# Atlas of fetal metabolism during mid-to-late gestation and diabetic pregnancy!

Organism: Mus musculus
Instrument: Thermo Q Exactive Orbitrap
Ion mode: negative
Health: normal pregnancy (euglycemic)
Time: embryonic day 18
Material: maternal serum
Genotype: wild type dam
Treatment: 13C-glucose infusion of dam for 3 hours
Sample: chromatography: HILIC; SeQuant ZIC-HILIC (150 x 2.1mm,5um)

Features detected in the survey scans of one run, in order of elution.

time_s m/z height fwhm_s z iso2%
1288 260.9225 2.1e4 147 - -
1288 438.8591 1.6e4 167 - -
1288 174.9660 1.6e4 143 - -
1292 276.9249 3.6e4 140 - -
1292 315.8840 3.6e4 163 - -
1292 370.8923 2.6e4 140 - -
1295 183.0294 8.4e4 24 - -
1295 94.9819 1.6e4 70 - -
1295 386.8454 1.3e4 147 - -
1295 294.9227 1.3e4 143 - -
1299 234.9437 4.8e4 168 - -
1299 378.8568 1.5e4 116 - -
1302 124.0388 2.9e4 390 - -
1302 234.9561 1.3e4 144 - -
1306 342.8712 2.0e4 206 - -
1306 415.8431 1.7e4 166 - -
1306 135.0647 1.4e4 217 - -
1306 308.0563 1.3e4 194 - -
1309 328.9237 3.5e5 170 1 -
1309 101.0592 3.1e5 55 - -
1309 91.0296 1.6e4 283 - -
1312 184.9844 2.1e4 45 - -
1312 300.9157 2.0e4 175 - -
1312 526.8459 1.8e4 152 - -
1312 366.0459 1.3e4 127 - -
1316 182.9545 7.9e4 96 - -
1316 182.9384 5.9e4 28 - -
1319 332.8950 9.3e4 170 - -
1319 182.8957 7.2e4 31 - -
1323 176.9345 6.0e4 154 - -
1323 243.9795 4.2e4 293 - -
1323 330.9206 3.6e4 170 - -
1323 179.0545 3.0e4 273 - -
1323 354.9022 2.4e4 173 - -
1323 288.0693 1.9e4 133 - -
1323 136.9605 1.5e4 160 - -
1323 274.9176 1.3e4 140 - -
1326 183.0297 9.1e4 38 - -
1326 254.9298 3.8e4 143 - -
1326 245.9765 1.7e4 264 - -
1326 198.9163 1.6e4 154 - -
1330 314.8847 2.0e5 177 - -
1330 198.9482 3.1e4 154 - -
1330 447.9944 1.8e4 146 - -
1333 182.9301 6.7e4 63 - -
1333 94.9819 1.7e4 21 - -
1333 547.9528 1.3e4 170 - -
1337 154.9707 7.0e4 147 - -
1337 184.9346 2.9e4 45 - -
1340 232.9484 4.4e4 147 - -
1340 252.9435 3.8e4 150 - -
1340 255.9176 3.6e4 153 - -
1340 195.9503 1.4e4 161 - -
1347 333.8948 1.8e4 160 - -
1354 182.8968 9.5e4 27 - -
1354 114.9500 4.7e4 157 - -
1354 121.0391 1.5e4 287 - -
1357 106.0395 4.8e4 17 - -
1357 109.0391 4.0e4 69 - -
1357 83.0235 2.4e4 37 - -
1357 136.0500 2.3e4 104 - -
1357 112.9344 2.1e4 132 - -
1357 125.0340 2.1e4 150 - -
1357 95.0235 1.4e4 255 - -
1357 148.0501 1.3e4 62 - -
1360 294.9024 7.4e4 142 - -
1360 312.0100 6.9e4 148 - -
1360 272.0178 4.5e4 88 - -
1360 334.8944 3.7e4 44 - -
1360 377.9815 3.5e4 37 - -
1360 312.9130 3.0e4 149 - -
1360 520.8068 2.8e4 159 - -
1360 94.9687 2.5e4 27 - -
1360 234.9313 2.0e4 75 - -
1360 355.9996 1.3e4 141 - -
1360 166.0602 1.3e4 259 - -
1360 417.9738 1.3e4 20 - -
1364 290.0282 6.9e4 166 - -
1364 134.9715 6.6e4 183 - -
1364 194.9387 4.7e4 71 - -
1364 498.8246 3.1e4 149 - -
1364 436.8244 3.1e4 177 - -
1364 156.9536 2.8e4 50 - -
1364 272.9207 2.6e4 153 - -
1364 316.0435 2.1e4 169 - -
1364 525.9710 1.6e4 170 - -
1364 377.8582 1.4e4 167 - -
1364 300.9023 1.3e4 74 - -
1371 325.1829 1.5e5 40 1 -
1371 182.9874 1.1e5 50 - -
1371 392.8617 8.4e4 159 1 -
1371 414.8434 7.3e4 166 - -
1371 297.1518 5.8e4 37 1 -
1371 339.1984 4.4e4 40 - -
1371 305.2144 1.3e4 30 - -
1374 101.0592 3.5e5 48 - -
1374 311.1675 1.6e5 40 1 -
1374 232.9235 8.2e4 58 - -
1374 173.9561 6.7e4 58 1 -
1374 277.1834 1.4e4 27 - -
1377 406.9007 1.9e5 155 1 -
1377 183.0277 1.2e5 27 - -
1377 116.9269 8.4e4 198 - -
1377 194.9045 4.9e4 72 - -
1377 182.9793 3.9e4 37 - -
1377 185.0251 3.4e4 40 - -
1377 484.8776 1.9e4 44 - -
1377 496.8355 1.6e4 47 - -
1381 185.0260 4.1e4 122 - -
1381 184.9890 3.9e4 27 - -
1381 95.0037 2.9e4 48 - -
1381 182.9268 2.0e4 52 - -
1381 118.0074 1.5e4 47 - -
1381 291.1991 1.4e4 30 - -
1384 388.8902 1.6e4 71 - -
1384 167.0522 1.3e4 190 - -
1387 182.9543 9.2e4 151 - -
1387 408.8983 2.1e4 44 - -
1387 198.9656 1.4e4 41 - -
1387 147.0284 1.4e4 230 - -
1391 235.1202 1.0e5 44 1 -
1391 292.1909 5.8e4 44 1 -
1391 221.1534 3.6e4 24 - -
1391 276.1957 2.4e4 40 - -
1391 235.1327 1.9e4 40 - -
1391 253.1435 1.8e4 51 - -
1391 207.1377 1.7e4 44 - -
1391 94.9818 1.6e4 52 - -
1391 510.8736 1.6e4 57 - -
1394 154.9457 7.8e4 65 - -
1394 235.1803 7.0e4 20 - -
1394 189.1302 4.7e4 17 - -
1394 174.9532 4.2e4 61 - -
1394 182.9452 3.5e4 66 - -
1394 264.1595 2.9e4 47 - -
1394 490.8720 2.3e4 37 - -
1394 492.8687 2.0e4 24 - -
1394 420.8499 1.8e4 252 - -
1394 226.1799 1.8e4 31 - -
1394 160.0751 1.7e4 27 - -
1394 310.9009 1.7e4 58 - -
1394 207.0107 1.3e4 44 - -
1397 191.0182 1.7e5 62 1 -
1397 235.9523 4.3e4 35 - -
1397 208.9334 2.7e4 31 - -
1397 248.9722 2.3e4 34 - -
1397 167.1175 2.1e4 38 - -
1397 133.0643 2.0e4 20 - -
1397 233.1898 1.8e4 23 - -
1397 166.0311 1.7e4 14 - -
1397 247.1805 1.7e4 34 - -
1401 182.9898 1.3e5 49 - -
1401 184.9877 4.6e4 25 - -
1401 120.0438 2.7e4 45 - -
1401 79.9554 1.9e4 216 - -
1401 94.9822 1.7e4 137 - -
1404 411.0881 5.4e4 56 1 -
1404 343.0620 3.9e4 53 - -
1408 182.8958 9.5e4 14 - -
1408 182.9693 6.5e4 98 - -
1408 193.0249 1.6e4 55 - -
1408 182.9419 1.6e4 111 - -
1408 338.8939 1.3e4 125 - -
1411 414.8739 1.5e4 99 - -
1411 436.8555 1.3e4 243 - -
1415 185.0283 3.4e4 29 - -
1415 184.8949 3.2e4 51 - -
1415 95.0042 2.3e4 39 - -
1415 94.9551 2.3e4 31 - -
1419 182.8982 1.0e5 28 - -
1419 291.0823 2.3e4 68 - -
1422 183.0296 1.1e5 22 - -
1422 184.9330 5.0e4 25 - -
1422 94.9687 3.5e4 76 - -
1425 182.9375 1.4e5 32 - -
1429 184.9514 3.0e4 284 - -
1433 343.9933 7.7e4 97 - -
1433 94.9759 1.4e4 309 - -
1436 182.8959 1.2e5 25 - -
1436 171.4976 1.8e4 75 - -
1440 137.9389 5.9e4 185 - -
1440 114.9347 4.6e4 192 - -
1443 183.0292 1.3e5 18 - -
1443 344.0042 2.2e4 96 - -
1447 94.9692 2.8e4 32 - -
1451 182.9268 3.5e4 86 - -
1451 184.9522 2.9e4 82 - -
1451 277.9302 2.6e4 258 - -
1455 135.9435 1.5e5 175 - -
1462 94.9912 5.0e4 21 - -
1469 94.9758 1.4e4 68 - -
1472 182.9876 1.3e5 18 - -
1476 184.9350 3.5e4 54 - -
1476 95.0042 2.1e4 28 - -
1476 166.0313 1.7e4 32 - -
1476 184.9256 1.6e4 130 - -
1476 169.0856 1.5e4 71 - -
1476 166.1108 1.5e4 32 - -
1479 183.0298 9.9e4 32 - -
1479 184.8926 4.1e4 86 - -
1479 185.0280 3.3e4 32 - -
1483 182.8970 1.3e5 61 - -
1483 184.9512 3.2e4 61 - -
1483 94.9543 2.5e4 79 - -
1483 182.9428 1.9e4 107 - -
1487 182.9896 1.4e5 61 - -
1487 182.9541 9.5e4 190 - -
1497 94.9913 3.8e4 25 - -
1501 182.9871 1.2e5 18 - -
1508 167.0521 1.6e4 108 - -
1511 106.0394 1.7e4 43 - -
1511 166.0453 1.6e4 177 - -
1515 183.0022 1.3e4 32 - -
1519 182.9963 4.4e4 117 - -
1519 79.9554 2.3e4 93 - -
1526 182.9380 1.2e5 29 - -
1526 184.9348 3.8e4 36 - -
1526 166.0314 2.0e4 25 - -
1533 182.9798 3.8e4 50 - -
1533 182.9466 3.7e4 47 - -
1533 169.0854 1.3e4 64 - -
1537 166.0601 1.6e4 50 - -
1540 94.9914 3.6e4 57 - -
1544 182.9351 1.5e5 43 - -
1544 184.9316 4.9e4 103 - -
1544 94.9687 2.5e4 46 - -
1548 182.9947 3.7e4 35 - -
1548 79.9554 2.5e4 28 - -
1551 182.9993 1.9e4 28 - -
1558 183.0304 8.4e4 18 - -
1558 182.9386 5.5e4 17 - -
1562 184.9861 5.1e4 25 - -
1562 166.0754 2.7e4 25 - -
1576 183.0281 1.5e5 42 - -
1579 184.9854 4.8e4 35 - -
1579 94.9914 2.9e4 63 - -
1586 184.9518 3.1e4 92 - -
1590 166.0290 3.1e4 141 - -
1593 167.0522 1.9e4 99 - -
1597 182.9277 3.0e4 17 - -
1597 184.9362 1.4e4 42 - -
1600 182.9870 1.3e5 49 - -
1600 183.0302 1.0e5 21 - -
1600 165.9976 2.0e4 95 - -
1600 183.0019 1.6e4 35 - -
1604 182.8981 1.1e5 17 - -
1607 182.9815 2.9e4 28 - -
1614 182.9294 4.8e4 56 - -
1614 182.9394 4.2e4 28 - -
1614 182.9987 2.4e4 31 - -
1617 184.9514 2.9e4 49 - -
1617 182.9431 2.8e4 42 - -
1628 182.9903 1.3e5 52 - -
1631 166.0762 3.2e4 55 - -
1635 182.9335 8.7e4 21 - -
1638 182.9863 9.4e4 17 - -
1642 167.0521 2.0e4 31 - -
1655 167.0520 1.9e4 17 - -
1659 182.9872 1.3e5 31 - -
1673 182.8959 1.2e5 24 - -
